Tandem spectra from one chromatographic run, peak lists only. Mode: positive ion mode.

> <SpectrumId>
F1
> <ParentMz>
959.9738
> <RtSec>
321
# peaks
959.9636 | 100
940.9653 | 20
936.0818 | 19
578.1205 | 18
941.0920 | 15
490.9284 | 14
899.0037 | 13
787.4194 | 12
514.1959 | 12
941.1650 | 11
921.2050 | 11
825.9694 | 10
750.3307 | 10
679.3221 | 9
720.6485 | 8
957.9975 | 8
657.9516 | 7
745.2347 | 4

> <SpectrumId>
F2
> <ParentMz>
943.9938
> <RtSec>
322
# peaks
943.9908 | 100
247.9513 | 16
467.2692 | 12
507.2333 | 11
941.0049 | 10
215.1348 | 10
635.8628 | 10
879.7797 | 9
325.2935 | 8
636.9862 | 6
345.0939 | 5
857.3975 | 5
653.0206 | 5
783.8773 | 4
752.7177 | 4
789.9272 | 4

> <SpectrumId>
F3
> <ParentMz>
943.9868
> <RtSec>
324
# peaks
500.6728 | 100
338.1349 | 84
787.0369 | 80
540.1013 | 78
823.0968 | 78
658.1576 | 75
586.6930 | 73
543.0413 | 65
259.8883 | 63
371.0410 | 57
580.8563 | 55
886.9924 | 55
385.1354 | 43

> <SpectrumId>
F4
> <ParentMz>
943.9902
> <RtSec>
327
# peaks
943.9963 | 100
423.8965 | 11
902.0422 | 8
294.1195 | 8
942.2567 | 7
691.4260 | 6
730.6937 | 6
354.9270 | 5
901.0146 | 5
845.0508 | 5
638.6949 | 4
848.1285 | 4
598.7787 | 4
691.3184 | 4
751.1888 | 4
404.0272 | 4
834.3366 | 3
941.4131 | 3

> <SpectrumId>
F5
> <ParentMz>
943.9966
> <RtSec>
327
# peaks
943.9889 | 100
941.1364 | 8
329.2303 | 4
328.3528 | 4
527.2648 | 4
697.1437 | 4
840.9567 | 4
533.3025 | 4
848.1964 | 3
883.0632 | 3
663.3740 | 3

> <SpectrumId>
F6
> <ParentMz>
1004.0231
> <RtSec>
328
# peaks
943.9926 | 100
945.0327 | 19
107.9646 | 13
159.0937 | 9
198.9697 | 9
814.8786 | 9
400.9672 | 9
946.0375 | 9
325.1880 | 8
474.1686 | 8
587.2444 | 8
258.1744 | 8
425.2172 | 7
359.0987 | 7
392.1769 | 7
944.9337 | 7
903.3804 | 7
247.0743 | 6

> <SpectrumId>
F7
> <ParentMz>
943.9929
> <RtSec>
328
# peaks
943.9856 | 100
382.9593 | 12
396.8004 | 11
768.0260 | 10
481.9452 | 9
343.1469 | 8
783.0206 | 8
451.8513 | 8
578.8043 | 8
321.2346 | 7
643.8212 | 7
880.0928 | 6
359.1066 | 6
532.7675 | 5
925.0354 | 5
880.8916 | 5
484.8635 | 4

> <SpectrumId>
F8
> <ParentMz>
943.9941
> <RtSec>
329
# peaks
944.0005 | 100
736.7808 | 11
379.9416 | 8
370.9635 | 8
439.2160 | 7
675.8043 | 7
896.9682 | 6
941.5178 | 6
777.3699 | 5
779.0235 | 4
486.2096 | 4
737.9882 | 3
900.0039 | 2

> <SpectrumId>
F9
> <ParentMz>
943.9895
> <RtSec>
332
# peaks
943.9840 | 100
347.1122 | 15
459.9060 | 10
315.1743 | 10
263.0131 | 10
393.8476 | 9
642.9766 | 9
686.4682 | 9
397.0800 | 9
461.0567 | 9
588.4919 | 9
322.7438 | 8
563.4476 | 8
476.9071 | 8
942.4698 | 7
897.9799 | 7
260.1885 | 6
822.6606 | 6

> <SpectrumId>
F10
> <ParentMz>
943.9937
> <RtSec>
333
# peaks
943.9935 | 100
318.1398 | 17
638.9202 | 14
595.7710 | 11
672.3353 | 10
664.1950 | 10
593.0347 | 10
397.0814 | 9
397.1157 | 9
832.0573 | 9
699.7784 | 8
513.2587 | 8
539.0043 | 8
929.0245 | 7
902.0243 | 6
434.9464 | 6

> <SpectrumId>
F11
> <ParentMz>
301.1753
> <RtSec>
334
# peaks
301.1779 | 100
258.2478 | 12
161.1301 | 12
270.9728 | 9
299.2274 | 9
239.1058 | 4
282.2012 | 4

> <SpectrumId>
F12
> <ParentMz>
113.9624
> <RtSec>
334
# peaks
113.9610 | 100
114.0896 | 26
113.0543 | 22

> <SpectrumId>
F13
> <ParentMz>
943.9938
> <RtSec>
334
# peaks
943.9903 | 100
288.9293 | 13
420.8680 | 12
257.0168 | 10
632.9736 | 10
366.9036 | 9
702.3459 | 8
531.2137 | 7
605.0355 | 7
266.1469 | 6
726.0565 | 6
755.2623 | 6
898.0264 | 5
580.2468 | 5
256.1558 | 3
907.0332 | 3

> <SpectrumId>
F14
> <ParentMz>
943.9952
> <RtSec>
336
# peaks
943.9869 | 100
909.0256 | 11
655.0266 | 10
430.9620 | 10
903.0435 | 10
597.8267 | 9
564.3091 | 8
448.8064 | 7
258.9061 | 7
454.2488 | 6
617.0493 | 6
244.0985 | 5
332.8606 | 5
426.9818 | 5
423.1947 | 5
857.3733 | 5
826.8340 | 5
813.3652 | 4

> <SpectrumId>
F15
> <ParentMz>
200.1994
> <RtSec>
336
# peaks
200.2007 | 100
155.0372 | 15

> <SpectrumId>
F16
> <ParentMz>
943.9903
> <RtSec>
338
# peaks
943.9988 | 100
758.1948 | 13
410.8226 | 12
882.0454 | 12
294.9376 | 11
940.5004 | 10
371.0026 | 10
622.9933 | 10
453.1847 | 7
887.0708 | 7
255.8215 | 6
322.8994 | 6
917.2708 | 6
631.0558 | 6
405.0205 | 5
754.4469 | 5
644.0341 | 5
808.4086 | 3

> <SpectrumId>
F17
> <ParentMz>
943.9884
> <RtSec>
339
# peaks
943.9921 | 100
922.0327 | 12
287.1965 | 12
563.0423 | 10
600.7451 | 9
552.2737 | 9
930.6138 | 9
594.3321 | 7
908.5695 | 5
284.8830 | 4
651.0242 | 4

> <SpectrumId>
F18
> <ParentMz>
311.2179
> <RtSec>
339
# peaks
311.2177 | 100
129.0984 | 29
289.0300 | 15
299.3707 | 7

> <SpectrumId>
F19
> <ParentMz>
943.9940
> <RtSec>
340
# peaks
388.9000 | 100
642.7308 | 81
127.0674 | 79
475.2350 | 71
555.0719 | 68
455.8449 | 65
545.9594 | 42
718.8929 | 37
378.1509 | 29
562.1540 | 19

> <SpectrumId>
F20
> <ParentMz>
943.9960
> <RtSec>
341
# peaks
943.9932 | 100
258.1466 | 16
829.9569 | 14
298.9106 | 14
723.7520 | 13
407.1845 | 10
388.0255 | 10
886.9426 | 8
435.9035 | 8
342.9243 | 7
899.8663 | 6
844.8397 | 6

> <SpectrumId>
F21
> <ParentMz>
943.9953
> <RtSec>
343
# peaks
944.0014 | 100
800.0756 | 19
198.9688 | 17
287.1541 | 14
451.0208 | 13
904.0600 | 12
335.1693 | 11
867.0795 | 10
372.1563 | 9
903.0596 | 8
924.2837 | 5

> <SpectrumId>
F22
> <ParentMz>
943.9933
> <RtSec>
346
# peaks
944.0000 | 100
573.6526 | 7
714.0347 | 7
925.0563 | 6
198.0471 | 5
569.2927 | 5
927.7962 | 4
881.9910 | 4
904.9819 | 4

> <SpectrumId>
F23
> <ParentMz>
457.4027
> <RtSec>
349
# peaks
457.4001 | 100
158.0786 | 20
397.2476 | 14
398.3297 | 13
380.3148 | 12
265.0501 | 9
400.2791 | 8
422.9797 | 8
399.1021 | 8
332.3221 | 6
317.7756 | 6
394.8089 | 4
258.9460 | 4
162.1816 | 4

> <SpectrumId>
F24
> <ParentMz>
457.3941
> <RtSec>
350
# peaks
457.3983 | 100
380.3192 | 24
217.1437 | 14
116.0686 | 14
419.1495 | 14
291.1928 | 11
241.1376 | 10
411.2470 | 10
381.3157 | 9
361.3000 | 7
455.2425 | 7
455.0230 | 7
123.9278 | 6
396.9736 | 6

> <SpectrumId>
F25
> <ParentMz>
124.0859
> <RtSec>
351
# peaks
124.0856 | 100
123.0873 | 28
123.9646 | 27
124.0335 | 6

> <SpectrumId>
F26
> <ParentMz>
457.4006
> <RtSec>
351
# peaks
457.3979 | 100
380.3106 | 35
368.3562 | 19
428.7944 | 19
168.1327 | 17
353.2055 | 13
175.1459 | 13
264.8672 | 12
398.3347 | 12

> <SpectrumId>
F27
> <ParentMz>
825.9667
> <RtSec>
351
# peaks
825.9780 | 100
245.8659 | 28
296.0452 | 28
821.9982 | 28
164.9310 | 22
698.8652 | 22
431.9496 | 22
337.8992 | 20
469.9313 | 18
301.9333 | 17
693.9550 | 16
696.9340 | 15
801.4210 | 15
581.8670 | 14
695.9504 | 12
824.1728 | 12
377.2496 | 11
447.9266 | 10

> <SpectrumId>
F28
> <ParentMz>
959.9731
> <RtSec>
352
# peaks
959.9725 | 100
232.9766 | 23
200.1039 | 17
122.9309 | 16
559.2468 | 15
347.1770 | 13
259.0584 | 13
957.9715 | 12
916.1608 | 12
516.1417 | 11
801.1358 | 11
528.2643 | 11
573.5623 | 11
865.6293 | 10
511.0919 | 10
540.9666 | 9
325.0276 | 9
464.7675 | 7

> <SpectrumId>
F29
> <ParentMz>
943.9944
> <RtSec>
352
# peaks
943.9952 | 100
179.0665 | 16
383.2246 | 12
239.1789 | 10
879.3087 | 10
813.3621 | 9
373.2238 | 9
656.2207 | 7
672.5623 | 6
363.9904 | 6
922.0331 | 5
894.9710 | 4
749.8525 | 3

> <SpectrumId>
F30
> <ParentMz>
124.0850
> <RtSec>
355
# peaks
124.0849 | 100
124.0379 | 26
123.0906 | 10

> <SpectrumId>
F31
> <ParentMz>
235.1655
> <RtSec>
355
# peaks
235.1674 | 100
93.0697 | 16
181.1541 | 13
198.9840 | 6
188.9231 | 4

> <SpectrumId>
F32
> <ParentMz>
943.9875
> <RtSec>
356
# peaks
943.9871 | 100
198.9683 | 12
420.0087 | 12
585.8306 | 12
901.0103 | 12
454.8110 | 10
303.1324 | 9
906.7683 | 8
877.9258 | 6
942.0800 | 6
508.2337 | 5
883.3157 | 4
545.9394 | 4

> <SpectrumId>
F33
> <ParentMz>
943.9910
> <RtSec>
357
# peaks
943.9854 | 100
307.0425 | 23
674.2822 | 15
565.2640 | 14
663.4045 | 14
322.9820 | 13
701.0069 | 13
500.9555 | 13
819.3999 | 12
656.0334 | 12
873.0548 | 8
596.8456 | 7
917.2488 | 5

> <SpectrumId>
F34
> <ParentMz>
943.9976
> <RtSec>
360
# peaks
943.9935 | 100
606.7466 | 15
240.1261 | 15
194.1118 | 13
233.0148 | 10
942.2848 | 8
604.2545 | 8
645.3313 | 7
814.9905 | 6
942.0255 | 6
828.7775 | 6
739.4482 | 5
891.4174 | 4
770.3830 | 4

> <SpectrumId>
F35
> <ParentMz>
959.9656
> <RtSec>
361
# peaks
959.9778 | 100
462.0692 | 18
565.9706 | 18
334.1905 | 17
248.0023 | 16
957.9821 | 16
386.9812 | 16
919.1333 | 15
303.1830 | 15
454.0670 | 14
901.2524 | 14
693.9512 | 13
589.2211 | 12
719.3080 | 11
781.1327 | 11
424.7794 | 11
371.1609 | 8
902.1177 | 8

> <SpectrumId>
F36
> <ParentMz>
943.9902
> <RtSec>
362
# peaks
943.9995 | 100
292.9083 | 15
789.9821 | 11
542.3029 | 10
396.1537 | 10
268.9544 | 9
846.0261 | 9
348.7565 | 8
678.8539 | 8
474.1951 | 8
524.8215 | 7
711.3509 | 6
889.3497 | 6
393.4275 | 5
473.1986 | 5
749.3555 | 5

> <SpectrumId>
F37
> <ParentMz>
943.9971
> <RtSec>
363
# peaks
943.9999 | 100
439.4791 | 16
288.8491 | 13
942.0220 | 11
619.7507 | 10
902.0162 | 9
795.2720 | 9
722.4822 | 8
697.0717 | 7
786.9925 | 7
315.0445 | 7
474.2246 | 6
545.2188 | 6
134.9428 | 5

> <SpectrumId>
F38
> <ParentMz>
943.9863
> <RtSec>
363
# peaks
943.9865 | 100
248.9852 | 23
618.0714 | 23
198.9706 | 18
428.2180 | 14
424.1874 | 9
537.1144 | 9
625.7272 | 8
883.3661 | 7
672.9489 | 7
379.9081 | 4

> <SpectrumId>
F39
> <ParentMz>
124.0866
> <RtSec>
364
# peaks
124.0848 | 100
123.9552 | 17
124.0355 | 10

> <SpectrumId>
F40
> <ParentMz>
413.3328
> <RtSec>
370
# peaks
413.3341 | 100
189.1204 | 89
308.2897 | 35
159.0754 | 22
282.1192 | 18
182.8733 | 15
335.1606 | 14
126.0916 | 13
228.9763 | 12
396.3103 | 12
129.0984 | 11
396.3298 | 11
397.3170 | 9
201.9315 | 8
395.3264 | 8
172.0920 | 6
372.1570 | 3

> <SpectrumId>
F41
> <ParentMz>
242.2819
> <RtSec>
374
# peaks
242.2843 | 100
219.0309 | 11

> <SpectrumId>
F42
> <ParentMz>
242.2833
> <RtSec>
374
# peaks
242.2813 | 100
123.0760 | 5

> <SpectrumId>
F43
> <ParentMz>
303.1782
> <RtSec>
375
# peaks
303.1781 | 100
221.0925 | 42
171.0134 | 35
203.0932 | 29
152.9980 | 22
301.1420 | 16
121.0111 | 13
176.0616 | 12

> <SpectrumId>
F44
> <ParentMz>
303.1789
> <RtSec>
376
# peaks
303.1781 | 100
301.1454 | 34
243.1236 | 23
296.9312 | 20
280.9447 | 17
235.9508 | 13
171.0165 | 11
237.0927 | 11

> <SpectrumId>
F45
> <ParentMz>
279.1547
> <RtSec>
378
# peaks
149.0201 | 100
205.0815 | 24
245.2225 | 14
207.0833 | 12

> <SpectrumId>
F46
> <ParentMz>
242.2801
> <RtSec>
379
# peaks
242.2836 | 100
188.9592 | 6
93.7337 | 5

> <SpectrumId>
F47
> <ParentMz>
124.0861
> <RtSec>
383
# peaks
124.0837 | 100
124.0372 | 27
123.0813 | 20
124.1064 | 3

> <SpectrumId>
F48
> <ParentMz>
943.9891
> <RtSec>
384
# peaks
943.9957 | 100
556.1402 | 26
464.0291 | 23
454.2475 | 22
941.3592 | 21
809.3350 | 20
408.0769 | 18
276.8242 | 15
942.1054 | 15
885.4258 | 14
924.9611 | 14
650.3781 | 13
887.0120 | 12
861.1650 | 11
755.9557 | 7

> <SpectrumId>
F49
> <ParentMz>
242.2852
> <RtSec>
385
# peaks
242.2840 | 100
150.0813 | 17

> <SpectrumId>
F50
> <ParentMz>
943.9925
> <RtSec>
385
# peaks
943.9954 | 100
888.0656 | 11
239.0354 | 6
664.7758 | 6
691.4506 | 5
907.9665 | 5
885.1243 | 5
941.6622 | 4
788.0416 | 4
433.1667 | 4

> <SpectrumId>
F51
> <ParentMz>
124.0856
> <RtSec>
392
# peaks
124.0845 | 100
108.9532 | 11

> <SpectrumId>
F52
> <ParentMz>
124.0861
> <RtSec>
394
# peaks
124.0860 | 100
113.9620 | 20

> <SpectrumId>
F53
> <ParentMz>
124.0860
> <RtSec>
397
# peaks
124.0853 | 100
105.9478 | 10

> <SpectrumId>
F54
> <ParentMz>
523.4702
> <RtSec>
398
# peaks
523.4704 | 100
175.0260 | 21
123.1105 | 17
123.0771 | 15
442.3045 | 10
370.1964 | 10
431.9349 | 9
521.3059 | 5
408.2364 | 3

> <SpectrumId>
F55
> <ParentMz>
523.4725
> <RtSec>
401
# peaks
95.0874 | 100
233.1603 | 66
111.1135 | 60
206.0930 | 55
238.0814 | 39
302.8177 | 38
259.1578 | 30
371.1940 | 30
479.1618 | 16

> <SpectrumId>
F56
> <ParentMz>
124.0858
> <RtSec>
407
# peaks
124.0859 | 100
123.3679 | 6

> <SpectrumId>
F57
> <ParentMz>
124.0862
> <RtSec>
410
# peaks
124.0883 | 100
123.9676 | 22

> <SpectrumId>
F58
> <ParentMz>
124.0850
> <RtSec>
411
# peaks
124.0864 | 100
124.0394 | 16

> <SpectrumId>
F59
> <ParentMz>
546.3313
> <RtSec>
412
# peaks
487.2969 | 100
375.1658 | 56
319.1016 | 45
263.0517 | 32
488.3025 | 23
509.2821 | 21
431.2275 | 21
264.0544 | 18
308.0726 | 13
320.1077 | 13
376.1651 | 13
487.1926 | 11
489.3012 | 11
187.0587 | 11
509.1086 | 9
433.2494 | 9
488.2561 | 8
432.7180 | 8

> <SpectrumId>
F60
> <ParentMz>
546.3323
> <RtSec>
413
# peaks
487.3007 | 100
375.1684 | 95
263.0520 | 72
488.2956 | 37
431.2362 | 36
319.0985 | 32
509.2767 | 14
487.2504 | 14
375.0382 | 11
376.1812 | 10
490.3092 | 10
429.1846 | 9
509.3141 | 9
432.2281 | 8
488.2551 | 8
321.9361 | 7
486.3430 | 6
453.9141 | 6

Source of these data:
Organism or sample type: Staphylococcus aureus
Acquired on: maXis
Preparation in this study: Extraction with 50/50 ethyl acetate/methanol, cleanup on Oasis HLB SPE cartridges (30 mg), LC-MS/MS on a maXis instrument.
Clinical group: atopic dermatitis
Extract: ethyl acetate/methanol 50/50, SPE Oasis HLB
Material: bacterial isolate extract
Dataset: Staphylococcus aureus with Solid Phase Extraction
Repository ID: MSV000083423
